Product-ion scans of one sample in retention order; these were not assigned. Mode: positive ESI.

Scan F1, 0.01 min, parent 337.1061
M/Z	Relative intensity
158.929	22.90
176.940	23.77
186.924	18.35
214.921	24.55
232.930	39.26
250.941	74.02
258.965	100.00
276.975	25.66
312.928	19.54
337.108	30.08

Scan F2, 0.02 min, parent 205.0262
M/Z	Relative intensity
84.960	100.00
98.987	53.91
102.970	18.08
116.997	35.82
135.008	18.73
144.993	30.54
153.020	8.18
156.974	8.54
163.004	23.34
174.987	19.45

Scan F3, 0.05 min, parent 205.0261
M/Z	Relative intensity
84.960	100.00
98.987	64.36
102.971	15.03
116.998	34.55
135.009	26.17
144.995	30.66
156.974	6.87
163.005	21.07
174.985	25.51
181.015	9.28

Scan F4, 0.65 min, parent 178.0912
M/Z	Relative intensity
108.056	16.06
110.036	11.30
110.072	28.30
114.092	42.16
122.060	24.78
123.043	17.38
135.069	14.87
137.084	24.62
138.068	100.00
163.062	27.32

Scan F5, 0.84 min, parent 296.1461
M/Z	Relative intensity
85.029	25.56
100.076	17.38
107.050	10.69
114.068	11.38
137.061	12.52
150.079	100.00
226.040	9.97
244.051	9.25
258.965	11.09
296.148	13.13

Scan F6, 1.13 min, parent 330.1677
M/Z	Relative intensity
86.097	15.26
105.035	23.10
149.061	100.00
150.065	7.55
178.023	6.30
196.029	10.22
197.130	22.50
206.015	5.64
224.024	6.39
242.034	7.12

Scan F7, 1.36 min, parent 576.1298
M/Z	Relative intensity
210.046	32.42
228.057	25.22
236.025	47.51
254.035	100.00
272.047	28.91
327.104	24.08
345.115	20.29
397.074	42.50
415.083	90.33
416.087	19.70

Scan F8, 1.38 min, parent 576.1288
M/Z	Relative intensity
210.046	33.69
218.014	18.69
228.056	28.27
236.025	46.12
254.035	100.00
272.046	29.71
327.103	22.89
345.114	20.31
397.072	41.19
415.083	85.40

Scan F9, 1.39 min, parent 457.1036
M/Z	Relative intensity
174.024	14.62
192.036	33.94
210.045	56.93
218.014	14.03
228.056	45.90
236.025	50.15
254.036	100.00
272.046	24.41
327.104	15.87
415.083	23.55

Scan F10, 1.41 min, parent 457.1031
M/Z	Relative intensity
192.035	32.59
210.046	68.90
218.014	18.99
228.056	51.95
236.025	48.02
254.035	100.00
272.045	27.29
327.103	14.84
345.112	16.17
415.083	29.88

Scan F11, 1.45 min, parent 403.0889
M/Z	Relative intensity
105.035	9.87
149.060	9.21
209.082	7.21
222.100	9.59
223.095	14.01
224.031	100.00
225.032	6.93
225.110	15.83
227.091	4.23
254.037	5.39

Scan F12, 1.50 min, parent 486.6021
M/Z	Relative intensity
105.034	96.58
180.067	29.98
254.038	12.15
265.094	13.15
287.100	21.94
308.126	10.21
309.084	100.00
310.085	25.66
453.029	39.55
471.044	29.79

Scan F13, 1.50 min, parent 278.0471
M/Z	Relative intensity
105.034	13.32
162.024	13.64
174.025	29.52
180.035	8.87
192.035	66.16
210.045	100.00
211.048	9.62
228.057	64.75
236.024	13.55
254.037	21.06

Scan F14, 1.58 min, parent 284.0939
M/Z	Relative intensity
91.055	100.00
142.019	32.98
151.050	52.59
152.032	42.09
169.060	43.04
195.072	46.31
221.049	34.20
259.077	37.45
270.075	44.34
277.087	55.18

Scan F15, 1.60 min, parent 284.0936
M/Z	Relative intensity
91.054	99.07
123.054	61.52
142.020	57.67
151.049	79.88
160.030	52.20
195.072	63.48
221.047	64.31
259.078	61.52
270.077	53.03
277.087	100.00

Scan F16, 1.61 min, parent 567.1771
M/Z	Relative intensity
130.052	11.02
259.077	44.48
265.121	10.17
277.088	100.00
278.090	12.74
287.102	10.41
303.071	37.18
312.072	22.89
344.130	13.15
567.179	10.21

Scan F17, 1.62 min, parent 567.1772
M/Z	Relative intensity
245.093	13.61
259.077	55.76
265.120	13.53
277.087	100.00
278.090	14.27
287.101	13.73
303.073	38.04
312.072	24.23
344.129	17.55
567.178	16.54

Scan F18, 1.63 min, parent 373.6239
M/Z	Relative intensity
91.055	54.54
105.034	20.06
130.051	33.59
149.063	16.17
203.036	16.59
221.046	23.72
225.072	20.08
259.077	56.49
277.087	100.00
284.095	16.80

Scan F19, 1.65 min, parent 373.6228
M/Z	Relative intensity
91.055	61.38
105.035	17.16
130.051	31.42
147.078	17.87
203.036	22.63
221.046	22.92
259.076	58.06
277.088	100.00
278.088	13.71
284.094	13.96

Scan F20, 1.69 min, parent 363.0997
M/Z	Relative intensity
97.993	20.08
105.034	17.98
116.002	18.09
206.050	23.67
210.046	13.27
218.050	24.89
236.059	24.87
259.076	59.77
277.088	100.00
278.087	14.94

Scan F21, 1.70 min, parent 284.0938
M/Z	Relative intensity
91.055	100.00
97.991	19.73
130.050	16.38
142.019	32.79
160.029	34.67
203.036	28.17
221.046	24.88
236.062	20.54
259.078	30.86
277.087	51.17

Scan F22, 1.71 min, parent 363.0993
M/Z	Relative intensity
97.992	16.08
116.004	15.53
160.030	14.17
206.049	17.88
218.050	17.53
236.063	32.06
259.078	62.89
260.061	17.25
277.087	100.00
278.087	15.37

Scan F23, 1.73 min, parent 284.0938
M/Z	Relative intensity
91.055	100.00
97.993	18.35
124.008	18.01
142.019	39.48
160.030	36.77
203.036	31.49
221.047	29.20
236.061	25.32
259.077	38.23
277.088	54.10

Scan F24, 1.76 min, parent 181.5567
M/Z	Relative intensity
91.055	100.00
95.050	10.76
97.993	10.94
105.036	30.83
124.008	24.93
140.003	10.34
142.020	56.98
158.016	12.63
160.030	42.29
178.039	11.55

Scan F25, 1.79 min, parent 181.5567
M/Z	Relative intensity
91.055	100.00
92.059	8.79
95.049	11.74
105.043	19.45
124.008	32.98
140.003	14.64
142.019	42.87
158.015	9.77
160.030	34.91
174.987	10.81

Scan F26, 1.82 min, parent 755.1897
M/Z	Relative intensity
259.076	41.06
277.087	99.07
339.088	31.18
344.129	28.12
479.199	24.24
491.081	27.66
509.091	23.72
523.186	18.71
567.177	100.00
568.178	31.54

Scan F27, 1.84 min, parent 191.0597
M/Z	Relative intensity
91.055	100.00
124.009	17.26
140.004	12.05
142.018	42.92
158.015	15.28
160.030	33.13
162.054	10.83
176.024	14.14
178.040	9.30
185.025	9.51

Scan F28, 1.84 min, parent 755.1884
M/Z	Relative intensity
259.076	51.61
277.088	100.00
339.088	31.05
344.130	29.03
479.196	24.44
491.080	28.96
509.090	26.76
523.188	19.65
567.177	94.34
568.181	33.15

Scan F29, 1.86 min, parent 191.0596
M/Z	Relative intensity
91.055	100.00
97.991	6.75
116.003	6.22
124.009	19.21
140.003	14.87
142.019	39.99
158.012	11.93
160.030	32.47
176.024	14.39
178.038	6.88

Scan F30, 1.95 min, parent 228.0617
M/Z	Relative intensity
91.055	100.00
124.008	40.23
142.019	90.23
158.019	16.05
158.098	20.28
160.030	55.27
174.987	21.20
178.039	17.77
184.007	15.59
221.044	13.81

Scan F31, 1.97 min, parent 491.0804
M/Z	Relative intensity
206.050	13.16
224.062	9.20
236.061	11.60
259.078	58.15
260.062	14.16
277.088	100.00
278.086	17.36
287.102	75.73
288.105	10.61
321.077	11.51

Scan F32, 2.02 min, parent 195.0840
M/Z	Relative intensity
91.055	100.00
92.050	16.10
110.062	33.81
124.008	23.74
138.065	39.14
140.003	13.89
142.018	15.81
158.015	14.88
160.029	30.40
195.087	11.64

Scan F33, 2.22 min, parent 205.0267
M/Z	Relative intensity
84.960	100.00
98.986	44.41
102.971	19.81
116.998	21.01
130.066	10.88
135.009	11.76
144.993	23.90
163.005	13.90
174.987	16.42
181.013	9.75

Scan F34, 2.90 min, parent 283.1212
M/Z	Relative intensity
84.044	12.02
109.065	100.00
130.051	35.60
137.061	28.54
154.088	12.02
171.033	13.60
189.046	12.32
207.055	14.33
259.088	14.20
283.118	59.08

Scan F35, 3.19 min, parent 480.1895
M/Z	Relative intensity
197.083	19.32
203.072	100.00
204.076	12.33
243.094	11.70
261.103	32.32
279.113	9.09
304.156	61.77
305.160	12.09
331.108	22.13
359.103	11.46

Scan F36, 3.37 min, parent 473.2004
M/Z	Relative intensity
165.092	26.03
166.096	4.07
170.061	24.82
171.066	5.56
267.082	4.27
279.159	15.53
295.151	10.57
297.169	100.00
298.172	17.92
473.199	6.20

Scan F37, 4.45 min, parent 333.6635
M/Z	Relative intensity
105.035	21.72
130.054	11.51
149.061	100.00
158.930	16.41
176.940	8.36
214.920	16.86
222.944	9.05
232.929	19.41
250.939	33.23
258.963	8.50

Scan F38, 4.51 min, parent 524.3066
M/Z	Relative intensity
109.102	39.82
141.018	20.15
155.108	95.80
173.118	100.00
174.123	12.78
277.218	40.31
295.229	29.20
327.152	11.93
353.234	23.45
363.149	20.53

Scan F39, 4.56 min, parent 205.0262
M/Z	Relative intensity
81.959	9.06
84.960	100.00
98.987	83.35
102.971	22.58
116.999	20.84
135.009	22.23
144.992	33.86
163.007	14.07
174.987	7.32
181.016	14.56

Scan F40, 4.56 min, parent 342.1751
M/Z	Relative intensity
85.029	86.04
144.102	17.50
155.089	7.84
181.070	86.67
182.074	7.16
199.080	100.00
200.085	11.65
201.073	6.25
283.101	35.69
342.175	14.21

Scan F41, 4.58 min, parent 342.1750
M/Z	Relative intensity
85.029	81.35
105.036	7.03
129.002	9.74
144.103	10.57
181.069	93.55
182.073	14.47
199.081	100.00
200.086	9.56
283.103	32.23
342.177	19.48

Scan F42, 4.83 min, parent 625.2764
M/Z	Relative intensity
233.011	3.05
393.972	2.55
414.302	5.36
477.992	4.79
540.007	12.59
541.011	2.62
558.014	4.53
583.255	8.06
622.029	100.00
623.032	24.76

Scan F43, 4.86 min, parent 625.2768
M/Z	Relative intensity
233.010	3.79
393.971	2.51
455.987	2.70
477.991	4.30
540.007	11.76
541.233	2.62
558.017	3.99
583.256	8.11
622.030	100.00
623.032	23.30

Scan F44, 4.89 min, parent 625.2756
M/Z	Relative intensity
393.973	3.16
455.988	2.40
475.997	3.12
477.989	4.80
540.007	11.47
541.008	2.09
558.018	4.57
622.029	100.00
623.032	24.87

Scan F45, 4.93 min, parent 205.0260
M/Z	Relative intensity
84.960	100.00
98.987	51.81
102.971	19.32
116.998	29.03
135.009	22.78
144.992	25.63
153.020	6.40
156.976	4.52
163.004	10.47
181.014	11.41

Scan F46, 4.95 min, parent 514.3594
M/Z	Relative intensity
103.075	11.72
117.093	9.80
131.071	100.00
142.942	14.27
283.165	8.95
299.241	9.02
335.219	16.33
337.239	44.31
338.240	9.73
447.297	12.15

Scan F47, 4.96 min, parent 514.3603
M/Z	Relative intensity
103.077	25.34
131.072	100.00
142.941	8.24
175.138	6.68
189.114	9.17
321.253	6.30
335.216	6.18
337.241	39.45
378.877	6.93
447.293	15.30

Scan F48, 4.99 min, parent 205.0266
M/Z	Relative intensity
84.960	100.00
98.987	68.51
102.970	14.54
116.999	31.71
120.981	6.63
135.010	34.47
144.993	45.63
153.019	13.12
163.003	25.37
181.009	6.49

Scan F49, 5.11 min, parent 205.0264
M/Z	Relative intensity
84.960	100.00
98.988	54.39
102.972	17.18
116.998	30.76
120.979	4.27
135.009	16.17
144.993	26.20
153.021	4.71
163.004	34.74
181.014	16.17

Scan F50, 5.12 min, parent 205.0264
M/Z	Relative intensity
84.960	100.00
98.988	43.58
102.971	23.16
116.999	26.56
120.983	4.81
135.009	29.05
144.994	19.98
153.017	6.49
163.005	24.15
181.016	6.94

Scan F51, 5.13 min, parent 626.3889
M/Z	Relative intensity
379.302	12.12
397.311	20.31
398.314	8.95
415.323	62.06
416.327	16.97
433.331	14.77
434.333	5.38
541.010	14.58
623.032	100.00
624.035	24.01

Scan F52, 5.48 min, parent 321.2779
M/Z	Relative intensity
84.959	4.70
127.075	4.43
139.072	5.20
209.152	100.00
210.155	11.46
216.953	4.64
230.931	3.18
321.279	16.10

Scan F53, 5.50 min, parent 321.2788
M/Z	Relative intensity
84.961	4.50
127.073	6.90
139.076	4.92
209.152	100.00
210.154	12.01
216.951	5.14
230.931	3.30
234.963	7.24
248.942	3.71
321.277	19.29

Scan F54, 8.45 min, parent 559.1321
M/Z	Relative intensity
158.969	3.81
240.920	5.20
300.886	4.21
330.893	4.61
380.822	5.15
559.131	100.00

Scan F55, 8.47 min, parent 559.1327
M/Z	Relative intensity
216.923	3.20
240.919	6.47
280.912	3.47
288.924	5.62
301.059	3.62
308.908	6.35
322.869	4.01
330.889	4.74
400.851	3.58
559.131	100.00

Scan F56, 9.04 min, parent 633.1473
M/Z	Relative intensity
90.978	3.84
158.966	15.66
226.953	28.08
322.872	3.99
337.107	100.00
338.111	13.88
339.111	4.09
633.148	79.74

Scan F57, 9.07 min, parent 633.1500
M/Z	Relative intensity
158.966	7.30
226.954	22.44
337.106	100.00
338.109	16.19
390.855	6.24
633.148	49.19

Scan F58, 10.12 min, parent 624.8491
M/Z	Relative intensity
90.978	3.88
158.966	6.76
216.923	7.98
226.953	23.08
477.993	4.76
540.005	11.05
558.022	4.40
621.417	3.72
622.029	100.00
623.031	16.39

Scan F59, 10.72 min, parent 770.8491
M/Z	Relative intensity
90.977	2.81
129.985	2.66
158.967	14.69
216.925	4.38
226.953	100.00
227.957	5.93
265.965	3.52
294.938	6.67
362.928	18.32
430.914	8.94

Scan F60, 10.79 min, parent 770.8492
M/Z	Relative intensity
90.977	7.64
158.965	13.56
216.924	3.54
226.953	100.00
227.956	2.15
265.965	5.90
294.943	6.76
362.929	17.33
430.914	10.38
431.926	2.51

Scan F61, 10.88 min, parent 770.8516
M/Z	Relative intensity
90.976	4.17
158.966	19.04
226.912	3.41
226.953	100.00
227.958	4.59
256.962	2.87
265.967	3.46
294.941	8.13
362.926	22.79
430.912	9.75

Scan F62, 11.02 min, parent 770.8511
M/Z	Relative intensity
90.977	2.43
158.967	21.23
226.953	100.00
227.959	3.51
265.964	6.42
294.939	7.01
362.927	27.81
430.916	10.38

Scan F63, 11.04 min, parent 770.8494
M/Z	Relative intensity
90.976	5.79
120.986	3.03
158.965	20.79
216.924	2.95
226.953	100.00
227.955	3.79
265.964	6.05
294.941	6.35
362.928	29.22
430.916	17.69

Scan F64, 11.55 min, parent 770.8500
M/Z	Relative intensity
90.978	6.40
120.989	2.46
158.965	17.92
226.953	100.00
227.955	3.35
256.964	3.32
265.966	3.69
294.940	7.60
362.929	18.95
430.916	10.97

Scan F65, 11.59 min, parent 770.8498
M/Z	Relative intensity
90.976	4.65
158.965	17.42
226.953	100.00
227.956	4.05
256.964	2.29
265.962	2.91
294.940	8.70
362.927	24.34
430.915	12.47

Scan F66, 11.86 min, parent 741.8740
M/Z	Relative intensity
90.979	10.10
129.990	23.51
158.966	34.30
226.953	100.00
256.964	5.66
265.964	91.06
270.981	7.59
362.928	15.66
401.934	16.30
430.919	7.16

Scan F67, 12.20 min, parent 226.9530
M/Z	Relative intensity
90.977	100.00
116.974	11.90
148.089	11.01
158.964	6.12

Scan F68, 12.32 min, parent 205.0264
M/Z	Relative intensity
84.960	100.00
98.988	37.04
102.972	23.13
116.998	26.46
135.009	24.49
136.988	3.02
144.994	23.96
153.019	6.41
163.005	30.71
181.013	5.23

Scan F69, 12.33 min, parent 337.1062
M/Z	Relative intensity
84.960	15.54
158.929	31.37
176.941	26.61
186.924	21.01
194.950	18.52
204.935	16.86
214.919	43.12
222.946	25.73
232.931	75.24
250.940	100.00

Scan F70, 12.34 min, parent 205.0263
M/Z	Relative intensity
84.960	100.00
98.987	48.02
102.971	15.82
116.998	28.83
120.982	6.09
135.009	16.56
144.993	26.20
153.020	8.00
163.004	17.36
181.016	8.44

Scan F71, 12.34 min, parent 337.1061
M/Z	Relative intensity
84.961	14.90
158.929	39.21
176.940	31.98
186.924	25.76
194.952	23.67
204.936	21.78
214.919	36.06
222.944	22.08
232.930	62.50
250.941	100.00

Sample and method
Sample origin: Homo sapiens
Instrument: impact
Material: Urine
Method: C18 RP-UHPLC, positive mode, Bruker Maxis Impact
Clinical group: type 1 diabetes
Project: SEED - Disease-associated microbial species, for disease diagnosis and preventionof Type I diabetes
